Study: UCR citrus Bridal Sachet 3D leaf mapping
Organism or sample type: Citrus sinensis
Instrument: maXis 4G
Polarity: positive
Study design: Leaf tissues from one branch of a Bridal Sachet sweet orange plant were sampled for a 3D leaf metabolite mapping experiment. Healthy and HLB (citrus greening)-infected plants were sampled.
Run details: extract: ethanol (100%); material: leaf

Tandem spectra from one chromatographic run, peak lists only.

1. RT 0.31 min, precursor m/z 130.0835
# peak_mz	Height
82.059	1
84.039	6
84.076	21
85.061	1
104.980	2
122.015	1
130.084	100

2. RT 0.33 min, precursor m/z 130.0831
# peak_mz	Height
84.038	9
84.074	22
112.055	5
113.022	5
130.084	100

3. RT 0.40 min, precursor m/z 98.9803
# peak_mz	Height
87.001	22
96.507	10
98.981	100

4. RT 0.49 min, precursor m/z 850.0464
# peak_mz	Height
208.082	8
210.926	9
214.926	10
231.089	10
246.924	24
247.996	13
255.963	7
258.297	8
261.049	11
261.947	9
289.085	9
311.068	7
343.105	7
354.190	10
365.115	7
370.993	17
379.873	10
409.944	11
451.952	13
458.956	7
531.653	7
567.780	7
609.937	8
631.039	7
641.852	8
655.984	11
675.972	12
676.984	7
690.095	8
701.369	10
734.022	9
808.003	100
808.099	18
808.994	26
817.926	7
848.003	11

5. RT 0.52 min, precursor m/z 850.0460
# peak_mz	Height
233.028	12
248.912	12
256.881	14
287.999	9
305.119	7
307.015	11
317.938	7
342.871	6
376.974	9
406.912	6
449.947	7
460.863	6
492.112	9
496.120	7
496.995	7
516.828	7
539.868	6
541.958	11
543.920	8
558.865	6
576.897	7
577.890	7
583.945	7
598.845	10
619.510	9
622.365	8
636.969	8
656.725	11
711.720	9
747.892	7
749.036	6
807.279	8
808.000	100
808.973	11
809.019	20
810.591	13

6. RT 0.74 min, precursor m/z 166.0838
# peak_mz	Height
84.956	10
103.053	6
118.940	12
120.077	100
120.130	9
121.091	4
145.995	6
149.040	8
166.086	56

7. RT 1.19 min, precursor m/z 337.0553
# peak_mz	Height
127.030	5
133.082	8
136.072	7
139.075	4
155.022	11
185.982	5
191.077	8
215.010	7
228.928	4
239.014	4
281.928	8
308.999	7
337.056	100

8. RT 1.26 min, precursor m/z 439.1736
# peak_mz	Height
117.093	3
130.051	2
134.060	3
146.063	4
148.076	9
150.059	3
160.074	31
161.075	6
168.077	2
169.042	3
175.102	2
177.055	3
188.075	3
189.036	2
191.119	16
195.063	2
201.016	2
201.208	2
202.087	2
228.023	3
233.981	3
256.045	2
257.029	3
273.093	6
307.039	3
309.099	2
346.074	3
353.164	3
390.931	2
391.049	3
393.459	3
395.181	9
396.141	5
406.491	2
437.152	7
439.174	100

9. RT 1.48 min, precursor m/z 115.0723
# peak_mz	Height
87.038	6
97.061	66
98.049	2
99.067	4
108.947	11
115.071	100

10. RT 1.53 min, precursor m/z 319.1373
# peak_mz	Height
89.054	5
99.040	7
107.031	7
114.048	5
190.088	5
227.126	5
241.139	3
244.134	7
250.028	7
257.030	5
261.140	4
269.135	5
270.136	3
279.099	3
317.250	3
319.137	100

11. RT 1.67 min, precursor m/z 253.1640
# peak_mz	Height
98.972	5
114.970	7
116.980	17
128.984	7
129.102	4
135.035	6
140.980	12
143.001	8
145.024	24
145.039	19
147.040	7
149.058	30
150.981	13
159.001	7
161.003	9
161.131	6
168.996	8
170.990	9
177.007	13
177.053	100
178.051	15
192.997	12
206.979	5
237.171	4
248.996	18

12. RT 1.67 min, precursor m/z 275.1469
# peak_mz	Height
91.050	10
127.072	8
159.070	7
185.054	9
191.055	5
209.070	9
213.926	9
244.098	14
266.999	11
275.144	100

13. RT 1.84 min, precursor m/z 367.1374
# peak_mz	Height
127.010	4
130.073	4
147.039	3
148.052	4
174.063	4
186.113	7
207.101	4
219.010	2
225.142	5
243.034	4
245.098	4
263.126	53
264.128	11
266.048	3
272.122	3
281.065	3
281.141	5
288.112	4
304.158	3
305.112	4
305.144	3
323.144	3
357.104	4
357.863	5
367.140	100

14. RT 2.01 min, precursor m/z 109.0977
# peak_mz	Height
86.998	6
96.003	16
107.083	4
109.097	100

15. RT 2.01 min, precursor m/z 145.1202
# peak_mz	Height
81.061	4
109.097	82
110.100	13
127.108	100
128.112	13
145.119	29

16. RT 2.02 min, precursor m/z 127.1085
# peak_mz	Height
84.953	4
99.080	5
107.949	5
109.025	4
109.097	100
110.098	13
127.108	87

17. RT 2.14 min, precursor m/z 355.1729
# peak_mz	Height
133.020	12
133.097	12
148.050	12
158.037	11
165.068	9
175.037	10
183.000	15
227.157	12
298.058	13
305.013	12
307.063	9
315.136	5
340.090	16
353.150	10
355.171	100

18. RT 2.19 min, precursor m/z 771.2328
# peak_mz	Height
195.024	34
243.059	11
303.087	45
311.097	12
313.072	100
314.077	24
315.081	14
327.088	10
339.047	11
339.082	15
343.077	76
344.080	22
353.102	35
367.082	77
379.077	19
391.068	21
398.093	21
399.111	10
409.093	40
410.091	11
413.124	14
427.101	41
428.111	12
445.111	43
446.101	18
463.129	30
559.137	13
607.180	18
608.165	34
610.187	10
625.164	16
677.207	10
726.167	11
753.223	47
754.232	12
771.240	63

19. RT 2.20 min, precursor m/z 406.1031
# peak_mz	Height
99.984	25
105.013	24
143.111	20
145.029	26
177.052	100
179.140	27
192.000	26
199.034	20
237.029	21
261.091	22
266.038	42
303.079	21
309.020	13
313.187	32
314.074	41
328.055	26
333.057	31
349.114	38
351.104	20
367.094	24
375.131	24
378.091	38
386.155	35
387.064	32
387.252	21
395.062	26
406.107	41

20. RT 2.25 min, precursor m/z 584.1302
# peak_mz	Height
87.041	12
151.035	21
252.010	13
283.059	27
295.060	13
311.091	14
313.069	52
314.076	18
335.038	13
353.109	15
354.107	15
370.032	14
375.048	16
378.056	13
379.087	19
384.139	13
387.045	24
395.039	13
399.031	15
400.042	13
401.036	14
405.051	18
417.050	14
429.050	16
431.037	13
433.112	14
437.076	16
438.086	17
455.088	64
456.101	20
489.065	35
490.091	14
518.117	37
518.610	17
565.158	17
584.133	100

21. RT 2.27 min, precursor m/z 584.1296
# peak_mz	Height
133.048	10
140.073	10
166.075	9
229.040	13
283.081	8
313.046	9
313.079	19
317.062	8
318.051	11
327.014	12
339.148	10
369.040	17
387.043	23
397.026	11
399.036	20
405.960	12
407.068	8
433.118	12
434.107	11
455.095	43
456.111	12
463.168	11
464.100	18
497.574	11
501.052	10
509.103	9
518.105	9
518.618	16
519.110	10
524.604	15
536.457	8
566.158	10
578.454	9
582.207	14
582.258	15
584.133	100

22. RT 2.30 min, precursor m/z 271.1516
# peak_mz	Height
118.060	3
132.957	4
137.058	4
179.034	2
200.952	2
219.961	3
231.098	4
247.079	2
252.095	5
271.151	100

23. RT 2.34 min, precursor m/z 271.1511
# peak_mz	Height
98.972	2
109.013	2
126.124	2
155.034	2
175.031	2
183.062	3
190.073	1
211.040	2
212.067	3
227.090	2
230.992	2
233.952	2
237.041	2
246.904	2
251.091	2
252.089	2
262.009	2
269.129	2
271.151	100

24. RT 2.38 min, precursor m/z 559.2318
# peak_mz	Height
148.074	6
160.072	25
161.090	9
176.039	5
177.052	33
189.060	7
191.118	10
207.063	58
220.096	5
237.022	7
247.058	7
257.189	6
259.132	5
260.096	6
269.050	9
309.029	8
317.147	7
353.168	6
361.126	8
366.131	5
366.766	9
369.133	12
389.098	7
411.156	5
448.076	9
467.050	8
514.617	9
515.153	6
515.782	8
556.378	5
556.712	7
557.188	10
557.254	9
557.296	9
557.684	7
559.234	100

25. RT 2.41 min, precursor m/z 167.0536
# peak_mz	Height
84.944	6
102.968	7
125.981	4
138.053	5
149.042	18
150.045	3
151.025	11
154.071	4
167.052	100

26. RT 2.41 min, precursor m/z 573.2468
# peak_mz	Height
109.026	8
133.083	10
134.062	7
137.061	9
146.056	7
149.010	17
160.071	9
162.043	7
167.070	12
170.075	8
173.134	8
184.064	7
185.078	8
207.070	10
233.117	7
251.115	9
309.166	7
333.199	7
356.111	7
357.126	8
366.134	10
373.145	7
378.926	7
458.824	8
461.122	7
461.196	10
473.008	10
483.273	9
515.217	8
518.234	7
527.009	9
553.546	7
569.319	21
570.310	70
571.326	26
573.250	100

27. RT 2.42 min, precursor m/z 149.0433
# peak_mz	Height
133.020	100

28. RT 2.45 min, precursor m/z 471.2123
# peak_mz	Height
85.024	9
127.035	10
128.036	9
133.084	14
140.017	11
160.068	19
161.073	11
161.127	10
163.109	14
169.124	9
185.009	24
189.085	11
189.125	8
221.035	9
223.128	8
233.055	7
239.081	7
259.976	14
291.096	7
293.098	9
303.092	19
304.105	8
315.154	7
321.091	7
325.065	9
346.757	11
359.155	9
385.130	10
411.105	9
420.509	10
426.158	18
440.084	14
453.352	9
464.137	11
468.236	8
471.217	100

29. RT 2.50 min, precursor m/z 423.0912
# peak_mz	Height
105.065	7
123.078	5
126.058	6
127.038	7
141.089	7
163.025	8
166.969	7
174.156	8
174.970	10
189.087	7
207.067	7
217.096	9
237.036	4
245.039	11
249.063	6
273.004	7
283.999	4
315.105	6
328.686	5
329.051	6
332.072	9
333.055	7
340.205	7
353.153	4
377.075	7
377.094	9
379.108	12
380.112	10
385.010	5
391.102	5
418.081	6
421.224	8
423.093	100

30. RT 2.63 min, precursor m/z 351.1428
# peak_mz	Height
83.084	8
126.996	16
128.013	8
135.065	10
167.068	11
180.040	8
185.100	7
193.989	4
197.133	6
201.170	13
234.062	7
247.124	54
254.057	7
265.143	30
272.025	9
314.083	4
321.040	8
332.279	11
343.098	9
351.143	100

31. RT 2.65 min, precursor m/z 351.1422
# peak_mz	Height
97.025	6
126.996	43
135.117	5
176.112	7
179.010	4
185.010	5
186.011	5
191.063	5
203.020	6
207.060	4
222.997	5
235.017	5
237.023	12
247.061	5
247.131	95
248.115	5
248.135	9
249.134	4
265.144	16
266.133	9
269.014	4
271.059	19
272.058	6
272.078	7
275.018	5
275.039	5
277.073	4
285.061	4
287.046	5
290.049	4
291.031	4
309.060	12
327.017	5
327.080	5
349.183	5
351.142	100

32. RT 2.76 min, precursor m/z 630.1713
# peak_mz	Height
85.024	8
129.051	9
147.061	5
153.015	14
177.052	15
195.028	6
219.025	4
263.052	3
303.086	100
304.090	20
305.092	3
341.032	4
345.100	4
359.043	6
369.097	3
377.056	8
395.066	10
431.133	7
449.145	19
450.154	5
465.145	20
466.145	6
476.116	43
477.120	6
611.198	5
630.170	23

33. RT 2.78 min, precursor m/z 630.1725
# peak_mz	Height
85.025	4
129.051	8
147.063	8
153.017	13
177.051	7
195.026	4
281.066	3
303.088	100
304.089	14
331.099	8
359.052	3
377.055	5
395.065	7
431.133	5
449.143	21
450.152	3
465.143	22
476.114	38
477.121	5
630.170	20

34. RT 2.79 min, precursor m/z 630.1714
# peak_mz	Height
85.023	6
129.051	4
145.028	5
147.066	11
149.054	4
153.014	22
177.055	14
179.034	4
195.028	5
201.053	5
281.065	5
301.074	11
303.087	100
304.088	27
325.068	7
328.062	4
331.098	11
332.099	4
345.105	5
359.038	4
377.063	6
392.092	3
395.064	5
419.067	5
431.135	7
447.129	3
449.141	14
465.141	19
466.140	5
475.108	7
476.116	26
477.120	9
483.152	4
611.195	7
612.213	4
630.177	14

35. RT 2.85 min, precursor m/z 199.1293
# peak_mz	Height
81.067	9
83.080	7
97.091	9
128.936	8
152.963	10
160.983	13
199.131	100

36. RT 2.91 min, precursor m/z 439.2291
# peak_mz	Height
85.025	7
172.932	9
189.140	4
203.058	6
205.041	8
207.074	10
220.071	7
247.031	5
261.169	4
277.150	8
283.110	8
286.104	18
287.036	5
309.100	10
316.125	6
317.128	14
318.968	10
322.056	6
366.114	11
394.940	5
396.941	7
434.028	5
436.871	5
439.229	100

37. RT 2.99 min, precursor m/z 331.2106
# peak_mz	Height
110.973	3
127.035	5
149.054	3
150.068	4
161.020	3
193.109	3
199.116	2
207.067	4
219.020	2
225.030	1
225.074	4
245.043	1
270.108	2
283.117	3
287.041	2
301.046	2
301.141	3
317.064	7
324.869	1
329.198	28
331.212	100

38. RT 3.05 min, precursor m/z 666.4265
# peak_mz	Height
89.057	11
103.071	11
133.078	8
142.076	6
157.057	7
160.073	7
163.081	6
166.047	7
170.985	6
218.101	6
219.180	8
220.111	6
225.071	7
279.159	7
303.065	7
318.068	8
325.129	7
328.198	7
331.119	6
344.134	8
346.159	7
352.094	6
377.042	8
391.140	6
417.165	7
462.134	8
510.240	6
546.233	6
597.289	6
606.381	6
615.245	12
624.726	6
647.275	13
649.393	13
664.087	6
666.435	100

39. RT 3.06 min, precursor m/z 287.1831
# peak_mz	Height
113.094	4
149.092	4
162.987	5
175.078	4
209.038	6
217.190	3
227.178	4
228.084	10
255.088	6
255.248	3
277.896	3
279.134	3
281.051	5
285.172	7
287.183	100

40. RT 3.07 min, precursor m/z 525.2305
# peak_mz	Height
93.067	7
109.024	10
119.048	7
167.112	10
199.147	7
204.182	7
207.063	20
207.106	7
213.069	8
239.996	6
247.980	6
261.048	6
261.195	7
279.193	11
301.072	7
321.924	6
323.148	6
381.052	8
436.188	7
439.157	7
441.134	9
450.951	6
465.216	10
470.059	7
477.013	8
481.244	9
487.178	8
498.874	6
500.087	8
506.160	8
507.214	6
508.209	10
508.270	9
509.247	8
523.259	7
525.236	100
